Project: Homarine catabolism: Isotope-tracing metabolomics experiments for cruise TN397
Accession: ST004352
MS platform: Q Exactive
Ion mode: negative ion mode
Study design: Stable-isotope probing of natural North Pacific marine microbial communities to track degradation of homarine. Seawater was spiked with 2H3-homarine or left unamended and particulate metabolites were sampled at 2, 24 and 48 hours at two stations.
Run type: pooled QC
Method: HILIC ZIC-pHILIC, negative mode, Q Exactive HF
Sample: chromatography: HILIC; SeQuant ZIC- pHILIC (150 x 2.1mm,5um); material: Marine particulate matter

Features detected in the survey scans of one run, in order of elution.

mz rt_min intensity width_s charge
471.9437 7.82 9.0e4 7 -
80.9026 7.82 8.8e4 24 -
180.0521 7.82 4.6e4 9 -
284.2677 7.84 9.7e4 33 -
156.9969 7.85 1.8e5 10 -
79.9561 7.85 9.6e4 11 -
140.0458 7.85 7.2e4 14 -
117.0910 7.87 9.7e4 33 -
123.0554 7.89 3.2e5 44 -
162.0776 7.89 9.9e4 18 -
165.0774 7.89 8.9e4 18 -
305.6794 7.89 7.4e4 20 -
235.1213 7.89 5.8e4 5 -
131.0354 7.90 3.5e5 7 -
118.0400 7.90 3.4e5 5 -
171.0669 7.90 3.2e5 6 -
147.0668 7.90 2.8e5 4 -
122.0349 7.90 2.8e5 15 -
157.0512 7.90 2.5e5 13 -
90.0086 7.90 2.1e5 6 -
159.0668 7.90 2.0e5 5 -
76.0028 7.90 1.9e5 19 -
114.0186 7.90 1.5e5 40 -
173.0825 7.90 1.4e5 22 -
125.0346 7.90 1.4e5 24 -
161.0826 7.90 1.3e5 14 -
198.0781 7.90 1.2e5 17 -
172.0622 7.90 1.1e5 14 -
94.9127 7.90 1.1e5 13 -
137.0347 7.90 1.0e5 28 -
119.0604 7.90 1.0e5 6 -
173.0461 7.90 9.6e4 13 -
94.0287 7.90 9.2e4 27 -
160.0508 7.90 9.0e4 13 -
202.0731 7.90 8.0e4 9 -
123.0190 7.90 6.6e4 9 -
136.9475 7.91 7.5e4 26 -
82.9598 7.91 5.7e4 55 -
124.0750 7.91 5.2e4 29 -
152.9949 7.93 2.2e5 13 -
171.1384 7.93 7.1e4 9 -
115.0754 7.94 3.2e5 118 -
135.0302 7.94 9.3e4 25 -
61.0102 7.94 8.2e4 10 -
110.0237 7.94 6.0e4 7 -
195.9974 7.96 2.0e5 9 -
61.9982 7.96 1.8e5 14 -
109.9409 7.96 1.0e5 62 -
279.9202 7.96 9.8e4 13 -
173.0925 7.96 8.0e4 21 -
146.0351 7.96 7.2e4 26 -
61.0015 7.98 4.0e5 9 -
197.9954 7.98 1.8e5 15 -
170.9962 7.98 6.9e4 8 -
277.9222 7.99 1.5e5 15 -
275.9242 7.99 9.4e4 16 -
138.0220 7.99 6.5e4 10 -
101.0345 7.99 6.4e4 11 -
228.0698 7.99 4.9e4 11 -
121.0509 8.01 4.1e5 11 -
66.0085 8.01 3.4e5 6 -
76.9869 8.01 3.0e5 9 -
102.0549 8.01 2.5e5 110 -
108.0192 8.01 2.4e5 4 -
67.0289 8.01 1.7e5 19 -
134.0714 8.01 1.3e5 16 -
84.0192 8.01 1.3e5 10 -
90.9702 8.01 1.3e5 31 -
63.9994 8.01 1.2e5 20 -
72.0079 8.01 1.1e5 15 -
74.9926 8.01 9.9e4 33 -
135.0667 8.01 9.7e4 15 -
138.0301 8.01 8.2e4 7 -
127.0503 8.01 7.7e4 28 -
61.0044 8.01 7.5e4 10 -
94.9127 8.01 6.8e4 10 -
135.0554 8.01 6.5e4 21 -
80.9295 8.01 5.5e4 12 -
226.9276 8.01 5.4e4 8 -
72.9919 8.02 7.0e4 9 -
129.0547 8.02 5.4e4 28 -
96.9105 8.02 4.6e4 6 -
91.0389 8.04 6.3e4 55 -
61.0056 8.04 5.9e4 15 -
71.0127 8.05 1.0e5 20 -
95.9750 8.05 9.1e4 53 -
79.9561 8.05 5.6e4 6 -
183.9509 8.05 4.0e4 5 -
267.0737 8.07 3.2e5 21 -
301.8888 8.07 5.9e4 17 -
184.0620 8.07 4.4e4 10 -
94.9307 8.08 5.8e4 9 -
266.0896 8.10 1.3e5 16 -
101.0597 8.11 2.0e5 34 -
116.0243 8.14 9.8e4 19 -
138.0187 8.14 7.4e4 56 -
100.0029 8.14 6.2e4 37 -
199.1699 8.14 5.5e4 10 -
116.9275 8.14 4.6e4 9 -
180.8264 8.16 7.7e4 10 -
